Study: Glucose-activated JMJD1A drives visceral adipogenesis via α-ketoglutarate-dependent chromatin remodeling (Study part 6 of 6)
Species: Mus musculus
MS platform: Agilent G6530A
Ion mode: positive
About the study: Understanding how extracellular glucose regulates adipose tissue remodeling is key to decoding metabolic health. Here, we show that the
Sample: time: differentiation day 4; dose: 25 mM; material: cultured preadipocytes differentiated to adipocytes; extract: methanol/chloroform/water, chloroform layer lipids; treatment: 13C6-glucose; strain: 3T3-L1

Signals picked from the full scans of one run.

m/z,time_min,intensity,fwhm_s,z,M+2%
819.600,11.43,2.2e2,9,-,-
509.455,11.44,3.8e2,9,-,-
656.529,11.44,2.9e2,4,-,-
109.101,11.44,2.7e2,28,-,-
724.523,11.44,2.6e2,14,-,-
241.215,11.44,2.5e2,33,-,-
282.281,11.44,2.2e2,7,-,-
756.562,11.46,3.4e2,5,-,-
1429.081,11.46,2.2e2,10,1,-
130.052,11.46,2.1e2,3,-,-
248.164,11.47,3.8e2,6,-,-
1404.072,11.48,5.1e2,9,1,52
226.196,11.48,3.7e2,13,-,-
836.614,11.48,3.2e2,9,1,-
820.617,11.49,6.2e2,17,1,-
401.289,11.49,3.7e2,31,-,-
420.233,11.49,3.4e2,60,-,-
188.128,11.49,3.0e2,42,-,-
163.131,11.49,3.0e2,6,-,-
480.545,11.49,3.0e2,15,-,-
1428.068,11.49,2.7e2,6,-,-
782.575,11.49,2.6e2,18,-,-
300.261,11.49,2.6e2,7,-,-
387.273,11.50,6.8e2,46,-,-
758.579,11.50,6.0e2,22,-,-
296.242,11.50,4.2e2,39,-,-
122.097,11.50,3.2e2,17,-,-
144.101,11.50,2.1e2,11,-,-
365.359,11.52,3.7e2,21,-,-
149.059,11.52,2.2e2,7,-,-
535.471,11.53,7.2e2,7,1,-
299.258,11.53,6.3e2,7,-,-
787.620,11.53,4.0e2,4,-,-
105.068,11.53,2.6e2,21,-,-
584.496,11.54,5.8e2,12,1,-
754.563,11.54,5.4e2,7,-,-
163.131,11.54,3.0e2,6,-,-
415.305,11.54,2.5e2,14,-,-
282.278,11.54,2.2e2,6,-,-
125.098,11.56,2.2e2,6,-,-
1490.144,11.57,4.4e2,9,1,57
393.290,11.57,3.5e2,27,-,-
112.076,11.57,2.4e2,6,-,-
388.260,11.57,2.4e2,5,-,-
239.149,11.57,2.1e2,13,-,-
553.483,11.58,3.3e2,9,-,-
802.576,11.58,3.2e2,11,-,-
362.340,11.58,3.0e2,50,-,-
821.624,11.58,2.8e2,9,-,-
163.133,11.59,3.2e2,11,-,-
139.115,11.59,2.4e2,7,-,-
297.244,11.59,2.3e2,16,-,-
107.072,11.60,2.9e2,6,-,-
237.181,11.60,2.2e2,3,-,-
801.620,11.61,2.5e2,5,-,-
311.316,11.62,3.3e2,9,-,-
792.624,11.63,8.0e2,14,-,-
101.109,11.64,4.7e2,21,-,-
1540.156,11.64,3.8e2,12,-,-
428.381,11.64,2.3e2,25,-,-
810.598,11.65,5.4e2,16,-,-
308.294,11.65,2.2e2,20,-,-
237.178,11.67,2.8e2,5,-,-
125.097,11.67,2.6e2,11,-,-
133.087,11.68,3.1e2,27,-,-
1541.162,11.69,3.2e2,13,-,-
720.552,11.70,4.8e2,15,1,-
226.200,11.70,3.8e2,12,-,-
404.237,11.70,2.7e2,5,-,-
209.202,11.70,2.5e2,17,-,-
207.160,11.71,3.6e2,17,-,-
401.286,11.71,2.3e2,6,-,-
280.159,11.72,3.6e2,7,-,-
839.631,11.72,3.4e2,21,-,-
282.281,11.72,2.4e2,11,-,-
789.841,11.72,2.3e2,3,-,-
1516.158,11.73,5.8e2,12,1,60
255.232,11.73,3.5e2,18,-,-
248.164,11.74,2.6e2,11,-,-
419.318,11.74,2.6e2,26,-,-
125.067,11.75,2.3e2,11,-,-
741.559,11.75,2.2e2,15,-,-
794.580,11.77,3.2e2,6,-,-
133.087,11.77,3.1e2,27,-,-
758.589,11.78,4.2e2,7,1,-
406.217,11.78,2.5e2,15,-,-
821.615,11.78,2.3e2,11,-,-
420.235,11.79,2.3e2,8,-,-
365.357,11.80,4.0e2,7,-,-
281.206,11.80,2.8e2,5,-,-
255.228,11.80,2.6e2,7,-,-
209.202,11.80,2.5e2,17,-,-
774.594,11.80,2.5e2,9,1,-
117.096,11.80,2.3e2,13,-,-
253.185,11.80,2.2e2,16,-,-
731.564,11.81,3.9e2,17,-,-
261.150,11.81,2.4e2,9,-,-
437.343,11.82,2.2e2,13,-,-
758.594,11.83,4.4e2,5,-,-
207.161,11.83,3.2e2,5,-,-
